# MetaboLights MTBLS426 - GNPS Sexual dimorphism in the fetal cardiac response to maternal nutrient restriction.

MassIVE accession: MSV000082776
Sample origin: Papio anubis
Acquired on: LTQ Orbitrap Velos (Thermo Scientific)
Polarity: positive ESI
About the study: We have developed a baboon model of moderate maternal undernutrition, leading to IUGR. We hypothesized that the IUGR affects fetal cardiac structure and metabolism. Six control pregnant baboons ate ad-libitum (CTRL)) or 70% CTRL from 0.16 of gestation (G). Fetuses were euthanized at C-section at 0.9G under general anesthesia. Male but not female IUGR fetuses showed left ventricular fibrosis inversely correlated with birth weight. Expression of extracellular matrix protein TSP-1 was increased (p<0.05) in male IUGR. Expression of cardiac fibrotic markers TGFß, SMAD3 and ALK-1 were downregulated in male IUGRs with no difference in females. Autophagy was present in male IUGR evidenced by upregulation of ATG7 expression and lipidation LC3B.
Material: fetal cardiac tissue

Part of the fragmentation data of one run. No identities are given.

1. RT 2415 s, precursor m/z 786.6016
[184.0289,100], [768.6927,82], [645.6614,58], [627.6710,13], [601.7784,13], [769.6401,10], [728.6482,7], [518.4912,6], [663.7782,5], [184.9915,5]

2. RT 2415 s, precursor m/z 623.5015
[623.5042,100], [95.0853,54], [91.0538,37], [109.1009,36], [119.0854,34], [131.0855,31], [93.0697,23], [121.1012,22], [133.1013,22], [105.0696,22]

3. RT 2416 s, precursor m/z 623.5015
[337.2693,100], [313.3355,29], [286.1788,23], [605.3905,16], [339.2548,12], [547.4969,12], [367.3069,10], [173.1150,9], [500.6054,9], [203.1073,9]

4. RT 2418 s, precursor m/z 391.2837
[148.9617,100], [279.1523,92], [113.0627,32], [167.0726,18], [261.0522,12]

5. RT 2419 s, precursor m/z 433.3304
[149.0232,100], [98.9838,45], [210.9504,10], [167.0338,7], [167.0706,6], [265.2528,5], [321.3319,5], [123.1159,5]

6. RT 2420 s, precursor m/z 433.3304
[293.2296,100], [141.0838,77], [127.1083,66], [275.2763,60], [307.2583,60], [289.2836,35], [415.4384,28], [149.0413,22], [321.0478,17], [167.0577,16]

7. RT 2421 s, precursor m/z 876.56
[858.5739,100], [817.6094,72], [789.6921,71], [818.7441,50], [577.6440,43], [691.6728,39], [870.8542,39], [392.4205,38], [592.3713,30], [791.0027,30]

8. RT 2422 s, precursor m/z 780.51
[184.0732,100], [597.4848,24], [146.9818,14], [721.4765,7], [575.5047,4]

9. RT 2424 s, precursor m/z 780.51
[721.5971,100], [639.6402,50], [762.6946,23], [184.0758,14], [597.7350,12], [392.4412,4], [389.3773,4]

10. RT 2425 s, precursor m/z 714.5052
[351.2728,100], [696.6676,57], [491.4878,36], [614.4554,28], [573.6285,23], [364.4004,22], [446.3793,22], [474.3578,22], [451.4222,16], [697.6818,8]

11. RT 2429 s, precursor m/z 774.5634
[184.0346,100], [756.6951,67], [633.6118,23], [740.7027,20], [534.3911,16], [563.4720,6], [738.6462,5], [545.4940,4]

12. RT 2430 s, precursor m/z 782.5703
[183.9787,100], [723.5929,77], [764.6459,65], [641.5969,37], [599.6197,17], [542.4361,16], [597.5597,6], [694.5090,6], [739.5643,6], [722.6980,5]
